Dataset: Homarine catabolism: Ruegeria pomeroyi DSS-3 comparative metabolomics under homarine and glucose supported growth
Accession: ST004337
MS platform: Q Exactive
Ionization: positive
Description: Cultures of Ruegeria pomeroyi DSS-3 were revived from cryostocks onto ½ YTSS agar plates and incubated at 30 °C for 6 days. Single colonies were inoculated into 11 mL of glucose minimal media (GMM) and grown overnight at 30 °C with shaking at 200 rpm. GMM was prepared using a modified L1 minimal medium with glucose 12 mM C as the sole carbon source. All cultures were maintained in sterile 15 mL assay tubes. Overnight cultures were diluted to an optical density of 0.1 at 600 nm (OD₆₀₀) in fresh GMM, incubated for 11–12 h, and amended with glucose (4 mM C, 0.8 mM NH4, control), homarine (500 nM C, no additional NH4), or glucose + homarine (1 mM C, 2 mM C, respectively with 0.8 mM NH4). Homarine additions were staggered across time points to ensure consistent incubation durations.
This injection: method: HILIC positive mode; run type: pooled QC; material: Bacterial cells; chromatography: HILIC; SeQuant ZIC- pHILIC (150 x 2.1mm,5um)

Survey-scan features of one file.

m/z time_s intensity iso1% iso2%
268.164 99 5.8e4 - -
231.159 99 5.3e4 - -
87.045 99 4.1e4 - -
73.040 99 3.7e4 - -
292.190 99 2.9e4 - -
227.164 99 5.3e4 - -
259.147 99 5.2e4 - -
416.285 99 4.9e4 - -
214.180 99 4.8e4 - -
172.169 99 4.0e4 - -
115.092 99 2.9e4 - -
193.122 99 2.4e4 - -
398.202 99 5.3e4 - -
252.188 99 4.0e4 - -
350.231 99 3.2e4 - -
412.181 99 3.2e4 - -
428.285 99 2.8e4 - -
256.165 99 2.8e4 - -
85.065 99 2.5e4 - -
317.159 99 2.3e4 - -
340.160 99 9.9e4 - -
354.176 99 8.2e4 - -
169.122 99 5.3e4 - -
356.227 99 4.1e4 - -
444.280 99 4.0e4 - -
241.107 99 3.9e4 - -
242.175 99 3.7e4 - -
89.060 99 3.6e4 - -
399.098 99 3.0e4 - -
95.050 99 2.8e4 - -
674.504 99 2.7e4 - -
162.128 99 2.5e4 - -
180.159 100 1.4e5 - -
274.164 100 6.3e4 - -
287.112 100 4.6e4 - -
105.034 100 3.3e4 - -
261.148 100 2.1e4 - -
350.181 100 6.2e4 - -
402.269 100 5.2e4 - -
490.321 100 4.6e4 - -
430.301 100 4.4e4 - -
400.254 100 4.0e4 - -
316.190 100 3.5e4 - -
340.196 100 3.5e4 - -
198.128 100 3.1e4 - -
410.228 100 2.9e4 - -
415.211 100 2.5e4 - -
448.308 100 2.3e4 - -
520.333 100 6.5e4 - -
107.071 100 6.0e4 - -
164.136 100 5.4e4 - -
237.133 100 5.0e4 - -
121.101 100 4.8e4 - -
208.154 100 4.4e4 - -
604.244 100 4.2e4 - -
250.129 100 4.2e4 - -
484.347 100 3.4e4 - -
133.086 100 3.4e4 - -
197.117 100 2.9e4 - -
352.211 100 2.7e4 - -
96.081 100 2.5e4 - -
222.133 100 8.4e4 - -
280.139 100 6.4e4 - -
428.212 100 5.2e4 - -
107.086 100 4.5e4 - -
317.123 100 3.9e4 - -
380.228 100 3.0e4 - -
396.259 100 2.9e4 - -
214.143 100 2.9e4 - -
396.186 100 2.9e4 - -
416.249 101 6.4e4 - -
234.133 101 5.8e4 - -
304.138 101 2.8e4 - -
384.186 101 2.1e4 - -
191.128 101 6.3e4 - -
254.160 101 5.6e4 - -
233.102 101 3.4e4 - -
412.217 101 2.6e4 - -
134.096 101 2.5e4 - -
135.117 101 2.0e4 - -
144.138 101 8.0e4 - -
170.154 101 6.9e4 - -
139.112 101 3.0e4 - -
232.119 101 2.4e4 - -
244.263 101 2.2e4 - -
300.217 101 1.9e4 - -
123.117 102 6.2e4 - -
133.101 102 3.0e4 - -
177.112 102 3.5e4 - -
137.096 102 3.1e4 - -
139.075 102 1.9e4 - -
198.185 102 1.0e5 - -
182.154 102 4.9e4 - -
73.065 102 4.6e4 - -
477.310 102 3.8e4 - -
252.144 102 3.0e4 - -
484.239 102 2.8e4 - -
85.065 102 2.4e4 - -
141.091 102 2.1e4 - -
384.358 102 2.0e4 - -
